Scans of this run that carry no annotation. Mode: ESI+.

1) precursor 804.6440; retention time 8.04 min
146.985 ... 12.8; 376.306 ... 12.8; 377.691 ... 8.4; 388.088 ... 9.4; 410.130 ... 20.9;
411.145 ... 6.8; 427.149 ... 100.0; 428.134 ... 17.4; 428.163 ... 17.1; 509.323 ... 12.6;
521.330 ... 8.4; 553.688 ... 7.0; 599.501 ... 14.6; 600.501 ... 9.6; 601.524 ... 7.8;
621.474 ... 88.7; 622.479 ... 31.1; 622.499 ... 18.1; 623.498 ... 28.1; 680.395 ... 8.6;
745.478 ... 82.6; 745.841 ... 11.8; 746.480 ... 37.5; 747.485 ... 22.7; 748.508 ... 9.7;
764.448 ... 12.4; 765.463 ... 13.9; 771.509 ... 11.0

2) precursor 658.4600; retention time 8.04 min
133.097 ... 13.7; 135.117 ... 19.0; 225.116 ... 13.1; 236.153 ... 12.5; 250.166 ... 19.0;
269.203 ... 61.7; 280.112 ... 13.7; 282.093 ... 100.0; 282.106 ... 41.9; 282.197 ... 20.2;
283.239 ... 10.7; 303.236 ... 21.4; 321.261 ... 10.7; 339.168 ... 14.2; 377.310 ... 83.1;
379.244 ... 14.2; 380.250 ... 12.5; 415.226 ... 31.5; 506.058 ... 14.8; 534.405 ... 11.9;
556.309 ... 11.3; 568.352 ... 11.3; 617.410 ... 11.9; 627.467 ... 20.8; 629.408 ... 19.0;
640.377 ... 25.5; 641.411 ... 11.3; 641.479 ... 23.7

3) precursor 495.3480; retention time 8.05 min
212.144 ... 5.8; 230.171 ... 10.6; 236.150 ... 31.6; 268.174 ... 19.6; 283.263 ... 22.3;
293.218 ... 7.6; 327.096 ... 5.8; 333.171 ... 6.5; 337.279 ... 7.2; 365.288 ... 9.3;
372.833 ... 9.3; 383.138 ... 11.7; 396.100 ... 12.4; 414.296 ... 13.0; 425.333 ... 31.6;
439.181 ... 5.8; 455.297 ... 5.8; 457.262 ... 6.2; 465.340 ... 15.1; 466.301 ... 12.7;
477.303 ... 14.3; 477.340 ... 32.1; 479.323 ... 7.6; 480.366 ... 54.2; 480.387 ... 16.5;
481.364 ... 10.3; 481.386 ... 6.2; 495.342 ... 100.0

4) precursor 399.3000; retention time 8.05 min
71.049 ... 6.7; 107.090 ... 4.8; 121.105 ... 5.5; 157.102 ... 5.7; 159.121 ... 7.8;
164.144 ... 4.4; 183.124 ... 4.2; 196.129 ... 4.4; 199.162 ... 10.7; 217.157 ... 5.5;
223.157 ... 11.8; 227.152 ... 6.3; 227.175 ... 9.0; 228.146 ... 6.3; 241.085 ... 27.1;
255.181 ... 34.1; 257.185 ... 4.6; 267.215 ... 11.2; 270.233 ... 4.4; 277.153 ... 7.8;
311.235 ... 5.1; 313.282 ... 5.7; 372.155 ... 5.3; 381.311 ... 100.0; 381.340 ... 9.1;
382.313 ... 34.3; 383.327 ... 11.8; 384.269 ... 8.6

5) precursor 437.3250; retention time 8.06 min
85.062 ... 12.5; 175.152 ... 11.9; 177.131 ... 14.7; 179.143 ... 16.8; 197.140 ... 23.1;
207.118 ... 26.5; 216.135 ... 15.6; 221.137 ... 12.5; 241.154 ... 14.0; 247.142 ... 13.1;
257.154 ... 12.5; 265.166 ... 20.0; 269.186 ... 10.3; 275.166 ... 12.8; 281.192 ... 38.5;
282.182 ... 9.4; 311.207 ... 12.2; 313.213 ... 38.4; 315.195 ... 12.5; 365.304 ... 11.0;
379.292 ... 10.9; 395.337 ... 50.0; 396.332 ... 32.8; 405.268 ... 9.8; 405.305 ... 56.7;
405.319 ... 100.0; 406.323 ... 30.6; 407.295 ... 46.0

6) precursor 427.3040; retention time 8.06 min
68.060 ... 23.5; 83.088 ... 48.7; 131.082 ... 28.7; 145.099 ... 48.6; 157.104 ... 100.0;
189.174 ... 32.9; 199.110 ... 21.0; 209.133 ... 22.4; 219.216 ... 35.5; 240.177 ... 22.4;
265.189 ... 22.4; 282.166 ... 30.3; 285.183 ... 40.8; 295.246 ... 21.0; 325.305 ... 26.3;
342.207 ... 26.3; 347.231 ... 23.7; 347.274 ... 43.4; 367.294 ... 27.6; 368.337 ... 23.7;
382.315 ... 23.7; 387.213 ... 35.5; 391.298 ... 39.5; 394.316 ... 26.3; 409.327 ... 31.2;
410.122 ... 57.4; 410.299 ... 26.3; 411.330 ... 21.0

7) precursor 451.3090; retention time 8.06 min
93.063 ... 10.8; 121.099 ... 5.2; 123.085 ... 4.9; 133.100 ... 8.7; 137.140 ... 7.4;
205.104 ... 16.6; 205.121 ... 5.4; 237.172 ... 6.2; 249.164 ... 6.1; 251.185 ... 6.1;
254.157 ... 5.3; 266.170 ... 8.9; 267.170 ... 21.9; 275.159 ... 5.9; 327.201 ... 6.0;
334.074 ... 6.9; 379.297 ... 7.3; 391.302 ... 53.4; 392.306 ... 17.5; 409.301 ... 15.5;
411.326 ... 100.0; 411.364 ... 5.3; 412.319 ... 9.0; 412.340 ... 15.4; 413.334 ... 27.2;
413.360 ... 7.5; 421.301 ... 6.0; 437.349 ... 5.8

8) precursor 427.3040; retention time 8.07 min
97.067 ... 46.2; 98.105 ... 26.2; 121.064 ... 36.9; 145.101 ... 33.8; 171.078 ... 29.2;
181.068 ... 30.4; 199.153 ... 30.8; 237.170 ... 33.6; 266.206 ... 66.2; 275.261 ... 61.5;
299.238 ... 40.0; 305.290 ... 80.0; 314.110 ... 33.8; 336.271 ... 40.0; 339.276 ... 32.3;
353.314 ... 30.8; 361.274 ... 38.5; 368.301 ... 30.8; 368.349 ... 27.7; 379.147 ... 27.7;
391.300 ... 27.7; 395.321 ... 52.1; 395.335 ... 60.2; 409.293 ... 52.3; 410.126 ... 100.0;
411.114 ... 69.2; 412.334 ... 64.5; 412.363 ... 70.6

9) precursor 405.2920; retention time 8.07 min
81.067 ... 29.6; 95.084 ... 26.9; 109.100 ... 28.1; 119.089 ... 34.3; 121.100 ... 56.8;
157.104 ... 22.2; 171.111 ... 29.6; 195.112 ... 25.3; 207.113 ... 24.2; 219.111 ... 27.6;
233.131 ... 24.9; 241.167 ... 54.5; 243.149 ... 44.4; 247.142 ... 25.6; 249.166 ... 42.2;
280.184 ... 43.1; 284.198 ... 28.9; 291.213 ... 83.5; 295.201 ... 25.6; 307.045 ... 39.0;
332.250 ... 33.6; 349.254 ... 22.9; 359.283 ... 44.4; 373.267 ... 33.7; 373.288 ... 100.0;
375.270 ... 41.7; 376.304 ... 27.6; 389.291 ... 40.4

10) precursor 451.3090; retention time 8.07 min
102.127 ... 2.5; 143.086 ... 2.9; 159.085 ... 2.8; 225.121 ... 2.5; 229.187 ... 3.5;
235.142 ... 3.7; 249.177 ... 2.5; 250.162 ... 2.3; 279.201 ... 5.4; 310.223 ... 6.0;
315.238 ... 2.9; 327.201 ... 2.7; 328.202 ... 2.8; 329.253 ... 2.4; 342.253 ... 3.4;
361.296 ... 2.7; 363.269 ... 2.5; 389.278 ... 2.9; 391.302 ... 27.5; 392.310 ... 8.6;
393.315 ... 4.2; 411.323 ... 100.0; 412.328 ... 27.1; 413.331 ... 7.4; 413.348 ... 3.6;
421.317 ... 6.9; 421.403 ... 2.3; 434.334 ... 2.7

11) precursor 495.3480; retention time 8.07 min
107.087 ... 8.2; 159.111 ... 8.2; 173.084 ... 9.6; 184.081 ... 6.1; 195.118 ... 10.6;
225.164 ... 4.4; 235.137 ... 4.4; 236.144 ... 48.5; 237.162 ... 10.9; 272.092 ... 5.0;
297.260 ... 4.8; 328.077 ... 9.9; 354.212 ... 5.1; 375.233 ... 5.8; 383.145 ... 6.5;
421.275 ... 7.2; 425.321 ... 5.8; 434.343 ... 5.1; 435.323 ... 5.8; 452.119 ... 4.8;
453.289 ... 7.5; 453.320 ... 4.4; 456.318 ... 4.4; 457.357 ... 4.4; 465.320 ... 10.6;
477.352 ... 11.0; 480.366 ... 100.0; 481.362 ... 6.1

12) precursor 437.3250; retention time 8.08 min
71.089 ... 23.4; 93.074 ... 22.2; 125.135 ... 25.2; 161.131 ... 32.7; 165.127 ... 25.8;
184.120 ... 22.8; 189.091 ... 70.8; 194.111 ... 26.3; 225.124 ... 30.4; 235.147 ... 20.5;
265.156 ... 35.7; 280.177 ... 93.1; 283.170 ... 73.1; 285.255 ... 21.1; 311.199 ... 27.5;
339.273 ... 29.9; 351.303 ... 24.0; 355.271 ... 36.9; 357.145 ... 23.4; 395.334 ... 95.1;
396.335 ... 29.9; 405.304 ... 60.9; 405.317 ... 80.8; 407.290 ... 100.0; 407.307 ... 23.3;
408.316 ... 21.1; 409.296 ... 72.1; 421.318 ... 25.8

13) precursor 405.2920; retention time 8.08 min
55.055 ... 53.1; 155.077 ... 34.6; 157.095 ... 27.8; 163.142 ... 25.9; 171.826 ... 41.4;
173.138 ... 80.3; 183.117 ... 50.0; 187.143 ... 21.0; 212.151 ... 21.0; 213.166 ... 36.4;
237.124 ... 37.0; 249.158 ... 34.8; 249.172 ... 41.7; 250.165 ... 36.4; 251.184 ... 64.2;
265.156 ... 100.0; 265.196 ... 24.1; 282.202 ... 20.8; 284.170 ... 61.8; 285.189 ... 35.2;
328.280 ... 51.8; 335.291 ... 27.1; 359.266 ... 80.9; 373.284 ... 39.5; 374.311 ... 46.3;
375.302 ... 63.0; 387.170 ... 36.4; 389.450 ... 35.2

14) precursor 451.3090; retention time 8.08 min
60.044 ... 3.2; 109.104 ... 3.2; 169.104 ... 2.9; 171.078 ... 3.3; 173.095 ... 3.2;
199.114 ... 5.3; 209.095 ... 4.0; 211.110 ... 3.9; 211.143 ... 4.2; 227.144 ... 2.7;
267.171 ... 5.2; 269.156 ... 3.2; 269.189 ... 9.3; 285.191 ... 7.1; 299.200 ... 3.0;
321.220 ... 4.0; 377.330 ... 3.3; 391.302 ... 13.8; 395.317 ... 2.7; 395.339 ... 5.8;
400.136 ... 3.0; 409.312 ... 3.4; 410.295 ... 5.3; 410.309 ... 2.8; 411.328 ... 100.0;
412.333 ... 31.2; 413.342 ... 6.8; 421.309 ... 17.6

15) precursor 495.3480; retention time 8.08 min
133.086 ... 24.9; 219.229 ... 41.0; 226.118 ... 26.1; 236.142 ... 54.8; 236.155 ... 87.1;
238.186 ... 39.8; 244.171 ... 33.6; 251.181 ... 32.3; 258.150 ... 18.6; 325.124 ... 29.8;
337.119 ... 27.3; 337.204 ... 18.6; 381.156 ... 72.1; 405.308 ... 44.7; 417.378 ... 29.8;
422.430 ... 21.1; 436.332 ... 31.1; 436.355 ... 22.4; 440.202 ... 41.0; 453.325 ... 18.6;
455.338 ... 18.6; 456.332 ... 78.3; 460.373 ... 31.1; 467.305 ... 38.5; 476.354 ... 18.6;
478.388 ... 18.6; 480.356 ... 81.6; 480.380 ... 100.0

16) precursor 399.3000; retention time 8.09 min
93.065 ... 22.8; 199.145 ... 32.7; 201.128 ... 25.5; 202.115 ... 29.1; 202.247 ... 63.7;
219.165 ... 30.9; 241.201 ... 100.0; 257.229 ... 26.8; 260.171 ... 65.4; 268.219 ... 49.1;
274.204 ... 43.6; 278.249 ... 30.9; 296.248 ... 26.2; 296.266 ... 52.3; 324.305 ... 25.5;
334.141 ... 25.5; 355.326 ... 27.3; 365.137 ... 92.7; 383.455 ... 52.7

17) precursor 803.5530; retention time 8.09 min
285.083 ... 2.2; 377.317 ... 2.6; 384.140 ... 4.2; 410.122 ... 4.9; 427.147 ... 100.0;
428.150 ... 24.5; 429.157 ... 4.5; 621.486 ... 3.9; 745.479 ... 2.9; 762.395 ... 4.2;
763.403 ... 2.4

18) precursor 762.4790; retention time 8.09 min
123.028 ... 9.6; 184.062 ... 5.4; 184.074 ... 15.3; 185.074 ... 4.0; 186.082 ... 3.7;
195.118 ... 3.2; 251.179 ... 5.7; 285.075 ... 57.7; 286.247 ... 5.4; 289.189 ... 4.3;
293.221 ... 4.2; 309.073 ... 6.7; 329.085 ... 15.8; 344.077 ... 5.8; 369.054 ... 3.4;
377.313 ... 17.0; 377.327 ... 13.1; 378.347 ... 4.9; 385.063 ... 14.7; 385.084 ... 29.1;
385.099 ... 8.8; 386.085 ... 100.0; 387.088 ... 13.6; 388.086 ... 6.9; 433.313 ... 5.4;
531.278 ... 4.6; 623.497 ... 4.6; 726.379 ... 3.3

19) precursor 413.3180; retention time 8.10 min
69.071 ... 9.3; 105.069 ... 5.5; 135.123 ... 4.0; 137.133 ... 4.1; 159.114 ... 7.4;
161.125 ... 3.7; 173.094 ... 2.7; 175.109 ... 8.0; 175.117 ... 14.8; 176.120 ... 6.3;
177.131 ... 5.7; 191.104 ... 3.4; 191.225 ... 5.0; 197.131 ... 3.3; 231.216 ... 3.1;
242.193 ... 3.2; 249.171 ... 3.0; 253.189 ... 5.9; 270.181 ... 3.7; 271.206 ... 3.0;
279.209 ... 7.8; 286.179 ... 7.5; 287.197 ... 3.2; 377.310 ... 4.4; 377.326 ... 2.7;
395.331 ... 100.0; 396.333 ... 35.4; 413.322 ... 16.4

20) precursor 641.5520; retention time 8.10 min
125.134 ... 49.0; 196.126 ... 23.0; 235.094 ... 24.0; 255.224 ... 25.0; 259.194 ... 32.0;
265.078 ... 25.0; 268.107 ... 58.0; 283.271 ... 37.0; 289.173 ... 25.0; 333.244 ... 63.9;
333.259 ... 29.2; 334.240 ... 43.0; 335.212 ... 25.0; 375.294 ... 32.0; 376.304 ... 93.7;
376.318 ... 55.4; 377.310 ... 32.0; 377.326 ... 100.0; 378.322 ... 57.3; 414.103 ... 25.0;
455.171 ... 22.0; 477.388 ... 29.0; 483.385 ... 24.0; 539.353 ... 24.0; 597.239 ... 30.0;
609.402 ... 24.0; 625.451 ... 56.0; 626.445 ... 22.0

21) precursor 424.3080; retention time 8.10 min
81.069 ... 38.0; 123.077 ... 36.0; 165.930 ... 38.0; 186.090 ... 45.0; 189.126 ... 89.0;
199.148 ... 40.0; 200.111 ... 30.0; 213.133 ... 58.2; 223.150 ... 32.0; 227.144 ... 71.0;
229.159 ... 41.0; 237.175 ... 43.0; 238.168 ... 30.0; 243.211 ... 30.0; 267.176 ... 44.0;
270.191 ... 67.0; 280.204 ... 34.0; 281.222 ... 53.0; 297.232 ... 38.0; 298.226 ... 30.0;
300.202 ... 55.0; 321.194 ... 32.0; 339.247 ... 100.0; 368.365 ... 73.0; 391.285 ... 36.0;
395.345 ... 44.6; 407.278 ... 30.1; 410.125 ... 33.0

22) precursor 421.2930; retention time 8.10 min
79.053 ... 34.6; 109.099 ... 49.5; 121.104 ... 30.5; 141.054 ... 35.5; 145.103 ... 42.9;
178.060 ... 33.8; 179.091 ... 36.3; 181.097 ... 54.4; 195.110 ... 51.2; 209.134 ... 77.6;
211.150 ... 34.6; 237.159 ... 40.4; 249.161 ... 36.3; 265.160 ... 32.2; 266.167 ... 32.2;
268.159 ... 30.5; 269.232 ... 32.2; 293.194 ... 40.4; 297.180 ... 76.9; 297.194 ... 100.0;
300.288 ... 40.4; 311.255 ... 33.8; 326.244 ... 32.2; 347.275 ... 30.5; 379.307 ... 43.8;
389.285 ... 61.1; 391.306 ... 41.3; 403.275 ... 35.5

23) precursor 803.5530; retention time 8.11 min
285.064 ... 2.1; 350.107 ... 2.8; 377.314 ... 2.1; 384.152 ... 4.6; 386.082 ... 8.5;
410.119 ... 8.3; 427.147 ... 100.0; 428.150 ... 14.1; 429.126 ... 2.9; 501.243 ... 4.2;
599.500 ... 3.1; 621.486 ... 21.7; 622.493 ... 6.2; 623.500 ... 6.7; 745.482 ... 15.8;
746.482 ... 3.8; 747.489 ... 3.9; 762.384 ... 6.0; 762.411 ... 7.8; 763.412 ... 3.1;
764.385 ... 2.7

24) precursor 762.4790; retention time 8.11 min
69.073 ... 6.8; 70.066 ... 5.5; 74.096 ... 4.8; 102.126 ... 8.3; 184.076 ... 18.4;
269.225 ... 12.2; 285.076 ... 62.1; 309.081 ... 10.5; 314.074 ... 9.6; 319.194 ... 7.7;
329.093 ... 24.9; 352.085 ... 7.9; 356.072 ... 7.2; 369.061 ... 12.7; 370.131 ... 7.4;
370.148 ... 7.2; 377.318 ... 28.0; 378.327 ... 11.1; 385.066 ... 15.6; 385.081 ... 52.7;
386.083 ... 100.0; 387.092 ... 6.5; 407.223 ... 9.4; 468.282 ... 5.9; 572.338 ... 6.8;
608.387 ... 10.9; 724.454 ... 5.0; 744.446 ... 6.5

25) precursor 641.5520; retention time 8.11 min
109.100 ... 34.9; 119.043 ... 38.5; 230.121 ... 22.9; 242.277 ... 23.9; 248.078 ... 23.5;
248.097 ... 29.9; 251.056 ... 29.4; 253.198 ... 47.7; 266.040 ... 22.0; 281.226 ... 27.5;
296.240 ... 17.4; 333.234 ... 35.8; 359.246 ... 18.4; 364.260 ... 22.0; 371.303 ... 21.1;
376.299 ... 28.4; 377.326 ... 22.0; 446.356 ... 100.0; 520.214 ... 20.2; 530.388 ... 21.1;
569.368 ... 21.1; 584.459 ... 21.1; 601.404 ... 22.0; 602.378 ... 17.4; 603.347 ... 19.3;
613.481 ... 26.6; 622.493 ... 32.1; 626.430 ... 27.5

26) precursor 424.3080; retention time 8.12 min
97.068 ... 28.7; 105.070 ... 58.5; 124.042 ... 56.4; 127.107 ... 28.7; 175.104 ... 43.6;
205.129 ... 34.0; 223.151 ... 31.8; 227.138 ... 39.4; 227.177 ... 33.0; 237.165 ... 29.3;
239.175 ... 51.0; 255.173 ... 60.6; 257.226 ... 36.2; 263.208 ... 53.2; 285.186 ... 67.0;
303.211 ... 30.8; 327.228 ... 38.3; 331.976 ... 40.4; 337.211 ... 40.4; 339.224 ... 52.1;
354.262 ... 44.7; 356.241 ... 34.0; 364.293 ... 35.1; 380.286 ... 33.0; 381.281 ... 60.6;
381.326 ... 41.5; 405.273 ... 29.8; 407.297 ... 100.0

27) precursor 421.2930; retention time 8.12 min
118.120 ... 25.1; 119.083 ... 29.6; 142.117 ... 26.6; 167.091 ... 37.2; 189.122 ... 23.5;
195.110 ... 29.6; 203.104 ... 28.9; 207.136 ... 30.4; 225.166 ... 25.8; 239.182 ... 28.9;
266.158 ... 25.8; 267.134 ... 31.9; 267.160 ... 98.0; 272.237 ... 30.4; 275.085 ... 22.8;
283.207 ... 24.3; 295.170 ... 44.8; 297.190 ... 44.4; 299.185 ... 37.2; 305.195 ... 30.4;
307.202 ... 34.9; 389.286 ... 100.0; 391.264 ... 32.0; 391.303 ... 41.7; 404.273 ... 23.5;
405.293 ... 27.3; 405.340 ... 23.5; 407.292 ... 74.9

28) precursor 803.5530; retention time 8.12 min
242.200 ... 6.1; 320.256 ... 6.0; 377.319 ... 19.0; 387.133 ... 6.1; 395.393 ... 7.7;
410.123 ... 13.9; 427.148 ... 100.0; 427.186 ... 5.5; 428.148 ... 33.8; 429.156 ... 18.6;
466.253 ... 5.6; 494.156 ... 6.0; 496.340 ... 9.1; 615.425 ... 5.4; 621.488 ... 77.9;
621.645 ... 10.5; 622.487 ... 58.8; 622.510 ... 16.9; 623.472 ... 16.3; 623.509 ... 22.6;
633.295 ... 8.3; 661.411 ... 6.5; 745.477 ... 39.3; 746.492 ... 12.8; 747.496 ... 16.5;
761.339 ... 8.6; 762.384 ... 9.7; 803.562 ... 5.7

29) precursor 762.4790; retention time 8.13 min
166.092 ... 4.7; 184.075 ... 12.8; 223.145 ... 5.1; 253.203 ... 5.0; 270.229 ... 5.3;
285.078 ... 30.5; 309.075 ... 8.9; 309.098 ... 7.3; 329.093 ... 5.4; 330.092 ... 5.4;
341.111 ... 25.6; 369.105 ... 13.6; 377.315 ... 18.3; 385.057 ... 8.4; 385.082 ... 17.9;
386.079 ... 100.0; 386.104 ... 14.1; 388.101 ... 6.5; 476.230 ... 4.5; 485.133 ... 5.8;
526.362 ... 11.8; 619.331 ... 6.5; 623.520 ... 5.6; 712.409 ... 6.2; 718.542 ... 6.0;
722.454 ... 11.8; 729.373 ... 11.8; 729.542 ... 5.3

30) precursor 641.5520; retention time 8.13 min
69.067 ... 10.6; 145.104 ... 16.4; 225.159 ... 8.6; 233.043 ... 7.5; 248.093 ... 100.0;
249.122 ... 15.4; 249.287 ... 7.9; 251.173 ... 18.5; 261.075 ... 6.8; 266.032 ... 8.2;
268.077 ... 9.6; 284.276 ... 6.8; 317.167 ... 7.2; 317.218 ... 42.8; 333.243 ... 8.2;
363.286 ... 7.9; 375.306 ... 6.8; 376.317 ... 12.1; 376.337 ... 8.4; 377.321 ... 28.8;
378.320 ... 8.6; 391.253 ... 22.9; 398.230 ... 8.6; 447.340 ... 6.8; 538.337 ... 8.2;
580.356 ... 9.6; 600.356 ... 8.2; 608.299 ... 8.2

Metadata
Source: Lecanicillium psalliotae
Mass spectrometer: Xevo TQ MS
Medium: brown rice
Strain: H35
Title: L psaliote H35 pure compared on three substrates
